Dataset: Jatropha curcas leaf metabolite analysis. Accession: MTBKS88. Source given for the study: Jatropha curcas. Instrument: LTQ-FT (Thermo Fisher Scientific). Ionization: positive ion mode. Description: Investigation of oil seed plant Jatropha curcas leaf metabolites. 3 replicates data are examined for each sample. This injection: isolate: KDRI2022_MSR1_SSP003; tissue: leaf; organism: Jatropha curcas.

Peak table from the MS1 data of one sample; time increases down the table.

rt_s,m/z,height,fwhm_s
1881,405.207,4.9e3,17
1881,426.234,3.4e3,8
1883,235.183,1.2e4,7
1884,249.206,6.9e3,8
1884,309.004,6.1e3,13
1884,266.233,6.0e3,13
1884,562.342,3.6e3,45
1886,311.001,6.0e3,15
1886,405.459,5.6e3,19
1886,579.271,4.4e3,17
1886,626.278,4.0e3,7
1886,812.404,3.3e3,10
1886,635.297,3.1e3,20
1888,272.191,4.7e3,23
1888,492.339,3.9e3,17
1888,819.988,3.2e3,20
1889,236.184,1.8e4,55
1889,304.641,1.1e4,28
1889,304.634,8.7e3,20
1889,405.208,7.7e3,32
1889,514.286,7.4e3,10
1889,818.413,3.9e3,36
1889,820.980,3.9e3,25
1889,813.996,3.4e3,24
1889,812.977,3.1e3,17
1889,641.271,3.0e3,32
1889,415.700,2.8e3,17
1891,553.596,1.3e4,46
1891,208.039,7.8e3,49
1891,610.212,7.2e3,22
1891,305.136,6.8e3,25
1891,405.196,6.5e3,22
1891,561.840,5.9e3,114
1891,626.280,4.2e3,15
1891,469.339,2.9e3,57
1893,309.004,7.7e3,13
1893,553.930,4.9e3,49
1893,612.290,4.1e3,76
1895,660.307,4.8e3,12
1896,665.263,9.2e3,8
1896,570.325,7.8e3,20
1898,391.284,3.6e3,15
1898,625.267,3.4e3,35
1898,203.096,3.3e3,13
1900,309.991,1.1e4,377
1900,822.410,7.2e3,30
1900,653.264,6.7e3,15
1900,743.032,3.3e3,20
1901,415.198,8.2e3,28
1901,405.459,4.9e3,13
1901,539.603,3.6e3,17
1901,380.042,3.1e3,37
1903,309.004,7.7e3,12
1903,415.449,6.0e3,17
1903,450.110,5.4e3,5
1905,304.634,8.9e3,19
1905,359.754,4.1e3,30
1908,449.094,7.0e3,10
1908,449.103,6.4e3,12
1908,574.086,4.7e3,12
1910,465.103,4.5e3,8
1910,540.594,3.0e3,30
1911,559.222,4.6e3,10
1911,1118.692,2.8e3,17
1913,405.458,5.0e3,20
1913,579.270,4.6e3,13
1915,380.029,1.1e4,50
1915,1124.650,9.1e3,118
1915,482.260,8.5e3,8
1915,570.326,7.4e3,5
1915,309.004,6.5e3,7
1915,311.988,4.6e3,53
1915,558.920,2.9e3,16
1915,203.425,2.9e3,54
1916,487.215,1.0e4,10
1918,236.184,1.6e4,35
1920,415.700,2.9e3,11
1921,533.260,4.8e3,8
1921,818.413,4.8e3,18
1921,611.278,3.2e3,62
1921,555.241,3.1e3,10
1923,382.029,5.6e3,33
1924,832.397,3.5e3,63
1926,269.809,3.2e3,21
1928,236.184,1.6e4,12
1928,309.004,5.5e3,12
1928,305.145,4.0e3,15
1929,553.930,5.5e3,17
1929,405.196,5.4e3,26
1929,266.233,4.8e3,20
1933,812.992,9.5e3,83
1933,208.039,7.1e3,15
1933,843.456,6.3e3,60
1933,609.304,3.4e3,17
1934,625.276,1.4e4,390
1934,304.634,9.2e3,28
1934,470.357,8.2e3,33
1934,377.032,7.6e3,232
1934,405.208,6.6e3,25
1934,829.389,3.3e3,24
1934,817.974,2.7e3,35
1936,311.995,1.7e4,132
1936,553.930,6.3e3,39
1936,309.004,5.7e3,12
1936,739.239,3.0e3,24
1940,236.184,1.6e4,15
1940,812.977,3.2e3,31
1940,821.864,3.2e3,28
1940,324.207,2.9e3,53
1941,359.747,3.3e3,48
1941,539.625,2.8e3,10
1941,541.275,2.8e3,27
1943,553.262,1.4e4,55
1948,235.183,1.2e4,12
1948,382.029,6.0e3,32
1948,595.166,3.2e3,10
1948,377.046,2.9e3,34
1950,249.206,7.8e3,25
1950,822.410,7.2e3,78
1950,415.449,4.5e3,25
1950,844.459,2.6e3,38
1953,304.641,1.2e4,58
1953,405.208,6.4e3,22
1953,631.263,4.7e3,82
1953,324.207,3.4e3,34
1953,812.949,2.7e3,115
1953,607.241,2.7e3,42
1955,437.144,7.1e3,7
1955,405.196,6.8e3,18
1955,541.282,5.2e3,39
1955,309.004,4.9e3,17
1955,614.206,2.7e3,44
1956,208.039,6.6e3,47
1956,305.136,6.5e3,32
1956,405.459,5.3e3,12
1956,611.263,3.8e3,15
1956,229.141,3.8e3,22
1956,818.939,3.2e3,78
1958,817.991,6.8e3,58
1958,298.189,3.8e3,62
1958,539.641,3.8e3,50
1960,309.004,6.1e3,17
1960,743.033,3.4e3,30
1961,236.184,1.8e4,35
1965,304.641,1.1e4,28
1965,470.357,7.4e3,12
1965,377.032,6.5e3,14
1965,405.208,6.1e3,7
1965,405.459,6.0e3,23
1965,405.447,5.6e3,132
1965,266.233,5.2e3,24
1965,813.996,2.9e3,62
1965,1146.752,2.7e3,27
1970,815.978,4.8e3,10
1970,235.000,2.8e3,23
1972,661.262,5.7e3,17
1973,535.236,5.3e3,20
1973,541.281,4.6e3,17
1975,235.183,1.4e4,13
1975,818.984,1.1e4,115
1975,405.207,6.7e3,18
1975,309.004,5.7e3,23
1975,631.263,3.8e3,34
1975,641.271,3.4e3,63
1977,608.267,5.7e3,19
1977,832.899,3.9e3,17
1977,562.320,3.2e3,67
1978,569.187,8.2e3,7
1978,591.169,4.9e3,10
1980,304.634,8.6e3,35
1980,382.029,7.0e3,21
1980,565.155,5.8e3,8
1980,819.987,4.0e3,13
1981,539.595,3.8e3,57
1983,530.281,8.4e3,18
1983,415.197,5.3e3,11
1983,822.912,3.3e3,10
1985,818.968,4.7e3,30
1989,570.325,7.5e3,13
1989,405.458,6.2e3,18
1989,821.892,3.6e3,67
1989,1119.642,3.0e3,36
1991,304.641,1.0e4,45
1991,309.004,6.6e3,23
1991,553.930,5.7e3,17
1991,635.297,4.3e3,40
1991,405.213,2.7e3,41
1993,415.198,5.5e3,26
1993,405.447,5.2e3,47
1993,266.233,4.8e3,16
1993,445.205,4.1e3,8
1993,381.026,3.2e3,43
1994,260.091,5.1e3,6
1994,541.281,5.0e3,24
1994,1118.641,2.9e3,36
1994,844.458,2.8e3,35
1996,503.204,1.3e4,10
1996,498.248,1.0e4,13
1996,481.228,8.8e3,12
1996,301.165,8.4e3,6
